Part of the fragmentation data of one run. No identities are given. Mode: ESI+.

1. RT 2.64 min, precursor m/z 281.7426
top | 180.0127	247.2124
high | 263.1685	265.2245
mid | 109.1403	137.0911	139.0164	148.0103	149.0744	151.0768	153.0326	163.1149	165.1300	175.0531	181.0409	182.0673	183.0287	221.1947	237.0228	245.2044	262.0519	264.1452	264.9992
low | 111.0898	166.9723	177.1033	202.9234	206.9594	240.0874	263.8050

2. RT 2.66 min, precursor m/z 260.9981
top | 128.9281	135.1464	136.0841	166.9906	168.9281	187.1461	241.0373	241.9733	243.0114
high | 108.0842	132.1467	146.8597	188.1783	197.1468	212.9904	213.2467	215.0092	215.9903	218.1008	222.9278	235.8660	242.1891	244.8330
mid | 139.1149	151.1760	172.8604	214.7964	216.9286	225.1779
low | 205.0502

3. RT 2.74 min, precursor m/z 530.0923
top | 320.0688	414.9908	454.9674	493.9448	512.9544
high | 291.0636	416.0034	456.0282	467.0238	471.8690	478.9112	512.0326	514.1358
mid | 275.0981	276.8901	278.9838	287.1807	367.6809	368.8670	383.8510	441.9599	444.1154	453.9507	466.0977	468.1143	472.0882	472.9437	484.9908	486.1064	492.9985	495.9273	496.2148	502.6618	525.0875	525.2779	525.7721

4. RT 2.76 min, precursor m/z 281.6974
top | 180.0071	247.2401	265.1723
high | 153.0414
mid | 109.1215	120.1288	121.0391	123.1407	124.9687	135.0892	147.9706	149.1001	151.0280	156.0858	163.1555	165.0504	177.1752	180.9971	182.0809	191.1798	192.1141	236.9150	237.9391	245.1182	249.0388	252.2410	255.8035	262.1302	263.1353
low | 149.9472	164.0417	171.0687	198.2553	235.2718	252.8968

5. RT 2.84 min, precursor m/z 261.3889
top | 137.0806	142.0717	148.9732	198.9282	214.9071	242.9378
high | 122.0812	132.0217	161.1074	163.2140	187.9904	205.1783	241.9923	243.1943	244.9932	257.3027
mid | 135.9276	141.1104	162.9585	165.0197	177.9854	218.8959	220.8958	231.1150	232.1775	241.0840	244.2088

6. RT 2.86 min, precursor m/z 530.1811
top | 320.0798	454.9355	478.9714	511.9076	513.0046
high | 275.0555	291.1607	315.1079	414.8973	436.0544	454.0139	465.9543	471.8966	473.1675	493.9230	495.0302	510.8347	513.9648	525.5571
mid | 261.0413	277.0400	278.9659	289.0844	292.0616	293.8343	355.9637	427.0246	431.9942	438.9710	455.9607	456.9946	472.0612	485.0197	509.6992	512.6177	513.1550

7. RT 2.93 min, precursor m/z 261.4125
top | 206.9592	218.0531	233.0737	243.2201
high | 135.9906	148.9593	176.9594	241.7235	245.0854	258.1789
mid | 119.0200	139.9577	149.8159	201.0520	224.8027	232.1453	244.1729

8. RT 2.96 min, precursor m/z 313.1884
top | 177.0332	297.0279
high | 111.0840	144.9501	146.1280	156.0165	187.9766	218.1158	237.0008	239.0211	255.9989	257.2542	277.1761	293.1519	295.1432
mid | 123.0247	129.0508	131.0530	133.1371	149.0870	174.9280	178.0641	187.1985	188.2392	195.1155	196.9591	199.8031	200.0720	219.1789	223.0847	253.1779	266.9949	275.1471	280.1469	282.0844	294.8874

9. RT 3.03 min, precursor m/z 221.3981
top | 109.0842	111.0715	179.0219
high | 145.0845	161.0845	162.8967	165.1469	202.1472	203.1780	204.0216	217.8033
mid | 118.9848	121.9885	134.9588	159.0522	177.0211	181.0218	185.0204	192.8958

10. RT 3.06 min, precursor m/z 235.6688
top | 157.0601	159.1157	176.0844	189.1366	191.0366	202.9818
high | 147.0079	160.9529	175.0715	179.1115	185.0839	193.0646	207.1783	217.1033
mid | 117.0258	119.1088	128.9593	133.1154	135.0798	139.0348	144.0184	150.1765	161.0860	162.0527	163.0421	165.0092	166.9281	171.1705	186.0425	192.0606	202.1303	205.9306	215.9841	216.7545	217.9282	226.8657

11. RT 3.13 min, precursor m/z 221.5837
top | 111.0492	202.8505
high | 137.1468	151.0484	179.0217	203.1550
mid | 176.9886	191.0619	191.9279	192.9888	204.9903
low | 109.0796

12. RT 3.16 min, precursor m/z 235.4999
top | 159.1227	189.1299	191.1004
high | 131.0393	147.1235	157.0759	160.9917	175.0134	176.1198	185.0367	193.0680	203.0587	217.0614
mid | 105.0587	119.0760	122.8995	123.1475	133.1055	135.0530	136.0533	139.0462	143.9501	149.1089	151.0282	153.1154	162.0396	164.9389	177.9285	179.0436	193.2157	205.0824	205.9593	206.8864	207.0784	215.9809
low | 117.0780

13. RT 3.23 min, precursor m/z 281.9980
top | 180.0239	247.1552
high | 263.1324	265.2379
mid | 109.1254	121.0444	123.1339	128.1187	149.9297	153.0929	154.0307	164.0870	164.9994	170.0909	177.0789	180.9950	182.0558	185.1468	191.1245	197.1009	231.1028	236.9630	245.1998	249.1155	252.1987	264.1436
low | 135.0915	147.9776	175.1155	179.0611	195.1154	226.1527	227.0737	233.0843	239.1432	248.3075

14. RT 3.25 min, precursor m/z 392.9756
top | 148.9723	268.1499
high | 166.9930	199.0429	251.1115	267.1150	279.0769	376.2426
mid | 121.1403	149.9168	170.9994	201.0468	239.1058	252.0968	259.7928	260.2206	263.0796	265.0844	269.1249	278.8048	295.2095	303.1160	323.1731	333.2804	335.1122	340.9285	347.0799	348.9905	359.0531	363.9486	373.1581	374.2299	374.8148	375.0104	375.9832	377.2251

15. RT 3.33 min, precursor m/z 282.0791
top | 180.0419	247.1900	265.2192
high | 165.0593	263.1913
mid | 107.1028	123.1105	125.1321	135.0566	139.1425	142.0997	148.0453	149.0632	151.0805	153.0752	163.1744	177.0909	180.9926	181.8996	191.1345	199.1156	209.2638	210.0123	222.9905	224.1780	236.9951	245.1647	264.1807
low | 111.1293	152.0226	169.1156	181.1716	205.1354	209.0134	220.1880	240.1773

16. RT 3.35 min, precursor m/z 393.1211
top | 149.0047	268.0879
high | 113.0706	251.1469	267.0789	278.8618	335.1989	376.1792
mid | 121.1638	150.0211	166.9954	173.1238	182.0510	195.0730	197.0214	209.0550	212.1870	249.2128	256.0219	260.0919	269.1473	278.1472	279.8048	322.2120	346.9190	355.8469	356.1557	361.1159	374.2090	375.1591	377.0814
low | 129.0996	206.9904	278.3498	295.7717	333.1156

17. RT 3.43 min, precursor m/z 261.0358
top | 206.9907	233.0531	242.9394
high | 136.0219	154.9280	172.9273	183.0219	188.0696	204.0839	205.1602	217.0489	222.9590	240.8163	244.9595
mid | 109.9589	129.9901	139.9592	145.1729	148.8970	174.9898	175.2139	187.1778	211.0523	212.9892	216.2359	217.8341	230.0532	241.8327	243.2473
low | 162.1116

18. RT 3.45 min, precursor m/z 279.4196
top | 180.0292
high | 255.9806
mid | 122.9783	132.9943	137.0464	149.0154	153.0400	182.1001	208.0812	229.9638	232.2367	257.1555
low | 109.1176	120.0273	121.0239	136.0426	153.9908	196.1790	204.9832	231.0947	233.0490	239.1157	262.9122

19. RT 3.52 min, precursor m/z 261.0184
top | 177.0841	188.1067	219.8967	231.2019	244.0291
high | 140.1471	145.0532	147.1155	151.0432	158.9600	215.0242	230.9898	234.9596	235.8000	242.0682	242.9283	243.1237
mid | 163.9903	198.1457	229.0200
low | 215.1875

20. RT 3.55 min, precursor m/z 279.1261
top | 179.9776
high | 207.9232	244.9825	259.0357
mid | 144.9280	145.1773	149.0224	151.1093	152.9466	153.1020	159.1002	161.0963	173.8967	177.0216	177.9872	184.1001	216.7722	225.0219	235.9593	243.2256	248.8396	249.0085	255.8482	256.1198	260.0358	261.1656	262.1425	262.9283
low | 121.1514	155.1156	162.9322	165.0842	166.9188	167.9907	168.2153	193.0529

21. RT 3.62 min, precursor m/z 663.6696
top | 551.2566	607.2667	608.2938
high | 495.2615	496.2560	552.2345
mid | 293.9284	334.9905	335.8346	354.8857	392.3664	394.8654	413.1750	482.5541	497.1878	543.5534	549.2363	551.5664	552.8984	553.2377	558.2442	574.9523	575.9268	583.8242	598.6195	600.8085	600.9811	601.8223	605.0847	607.6158	609.3322	618.8321	625.6839	641.0289	644.9330	645.8821

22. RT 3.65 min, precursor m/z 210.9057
top | 149.1469	151.0213	167.0367	175.0843	178.9901
high | 129.1160	138.9899	191.8655
mid | 181.0840

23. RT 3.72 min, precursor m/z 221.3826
top | 202.9789	203.1620
high | 110.9864	135.1745	136.9960	164.8993	191.0891	192.9936	200.8660	201.9593
mid | 120.1362	146.0840	154.9905	165.0677	173.0211	193.1593

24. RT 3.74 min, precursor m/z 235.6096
top | 158.9996	175.0253	176.0603	185.0663	189.1139	191.1202	203.0302	217.1483
high | 131.0552	147.0063	157.0605	159.1949	161.1223	193.0525	207.1144
mid | 105.1153	114.0220	117.0846	119.0905	133.0452	135.1128	138.9894	143.0410	144.0627	165.0220	166.1468	175.1910	188.1128	190.0223	199.0531	215.9838	217.8964	231.0894
low | 115.0528	162.0842	178.9586

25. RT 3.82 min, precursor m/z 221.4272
top | 111.0491	119.9904
high | 202.0532
mid | 135.0219	137.0531	159.0519	177.1471	178.9283	181.0217	193.0217	202.9963	203.1736

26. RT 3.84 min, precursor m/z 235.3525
top | 159.0569	175.0870	189.0850	191.0965	203.0687
high | 131.0560	147.0941	149.1029	157.0872	176.1037	185.0158	207.1288	217.0833
mid | 105.0496	121.0688	123.0861	129.0813	135.0626	144.1465	151.0338	160.9335	162.0222	167.0546	174.1156	178.9961	187.0605	188.0841	191.9901	193.0674	202.0137	215.0734
low | 116.9594	142.0349	155.9908	177.2093

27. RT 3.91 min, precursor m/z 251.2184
top | 206.9768
mid | 160.9736	205.0369	209.0591	232.0175	233.0436
low | 218.9786	221.1154

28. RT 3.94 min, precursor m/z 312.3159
top | 145.0082	177.0460	188.0193
high | 293.0784
mid | 133.0306	143.9278	161.1469	174.9798	177.9593	191.0879	207.2061	209.0792	212.0533	215.1390	226.1467	239.1206	247.2409	250.9905	252.1113	253.0309	253.2228	255.8867	256.9277	269.1463	275.0999	294.0133	294.2457	295.0533
low | 189.0524	206.0374	258.0214	267.1463	273.9803	277.3090

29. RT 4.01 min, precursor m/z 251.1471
top | 191.0120	233.0201
high | 139.0388	149.1293	205.0604	208.9998	230.8818
mid | 133.0843	141.0891	151.0004	155.0383	160.9448	162.1132	163.0815	164.0529	177.1155	203.1030	207.0781	214.9299	219.1357	231.0652	232.0018	234.0637	236.9905
low | 107.0530	127.0454	176.0840	185.0531	213.0218

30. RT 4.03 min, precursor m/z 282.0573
top | 180.0322	247.1816	265.2325
high | 263.1463
mid | 109.1236	110.9986	113.1072	121.0779	123.1045	124.1504	125.0965	137.1133	139.1151	148.0049	149.0701	151.0769	163.0924	165.1732	168.1684	170.1168	172.1468	177.0741	181.2010	181.8029	182.0429	191.1404	196.1044	198.1298	208.1408	212.1781	219.9943	237.1025	238.9908	245.2080	252.9337	262.1157

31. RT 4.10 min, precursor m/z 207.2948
top | 187.1781	189.0135
high | 107.0530	160.9590	172.9901	177.0847	190.8660
mid | 155.8555
low | 179.1344

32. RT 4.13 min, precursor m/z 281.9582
top | 180.0047
high | 247.1909	263.1515	265.1913
mid | 121.1463	123.1579	125.0880	135.0836	142.0806	148.0080	149.1056	151.0569	153.0833	163.0914	177.1535	180.9936	182.0313	184.0280	191.1106	198.1862	211.0221	212.1081	231.0167	245.1401	248.1811	252.9448	262.1440	264.2796
low | 111.0937	147.0368	179.0611	181.1518	205.1681	206.0230	259.7592

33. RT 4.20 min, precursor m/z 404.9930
top | 245.1029	387.1160
high | 385.0987
mid | 247.0884	320.1216	335.3955	340.9283	353.9607	377.8784	386.0691	388.0960	388.3713	396.1195
low | 248.1647	263.0873	320.9313	363.9905

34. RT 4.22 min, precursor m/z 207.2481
top | 186.9932
high | 133.0526	169.0841	171.0843	177.0518
mid | 105.9577	110.9870	188.9911	189.9582

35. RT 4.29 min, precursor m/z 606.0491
top | 518.0160	561.9329
high | 518.9745
mid | 490.0172	491.0210	520.0055	562.9260
low | 533.9586

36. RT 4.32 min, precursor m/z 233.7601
top | 205.0350
mid | 139.0000	144.9669	151.1318	159.0799	173.0228	190.0224	200.9929	205.9874
low | 101.0841	215.1475

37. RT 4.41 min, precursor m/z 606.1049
top | 273.9593	301.0077	328.9698	477.9308	541.9195	542.9504	546.9464	562.9866	568.8335	585.9916
high | 213.0276	327.8970	329.9809	367.0092	367.9147	383.0308	389.1811	445.9281	450.8972	483.8655	490.1129	500.8656	511.5842	518.6240	518.9704	528.4595	542.2051	543.9895	544.2448	553.9600	561.0713	563.3362	584.9504	587.1463	590.1997	597.5504

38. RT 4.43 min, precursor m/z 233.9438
top | 204.9878
high | 133.0804	135.0961	138.9287	146.9907	152.0221	157.0218	179.1152	201.1156	203.9902	211.8034
mid | 120.9261	149.0820	162.1764	173.0327	190.1105	191.0774	217.9901
low | 142.0493

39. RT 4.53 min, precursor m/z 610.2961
top | 591.9442
high | 573.9384	592.9302
mid | 475.9652	529.9432	530.9982	574.9412	575.9603	593.9541
low | 512.0182	556.9526	590.9636

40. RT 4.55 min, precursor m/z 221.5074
top | 192.9784	203.0699	209.8656
high | 104.9907	123.0499
mid | 110.9259	111.0900	152.0211	162.9596	164.9934	175.1769	180.8656	193.1562

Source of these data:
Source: Fungi
Acquired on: amaZon X
Preparation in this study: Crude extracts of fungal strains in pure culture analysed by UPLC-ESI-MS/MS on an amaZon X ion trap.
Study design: Crude extracts of many fungal strains isolated from plant root endosphere were profiled by UPLC-ESI-MS/MS for chemotaxonomy. Each run is a different strain in pure culture.
Method: UPLC-ESI-MS/MS, amaZon X
Material: crude extract of pure fungal culture
Setting: root endosphere isolate
Data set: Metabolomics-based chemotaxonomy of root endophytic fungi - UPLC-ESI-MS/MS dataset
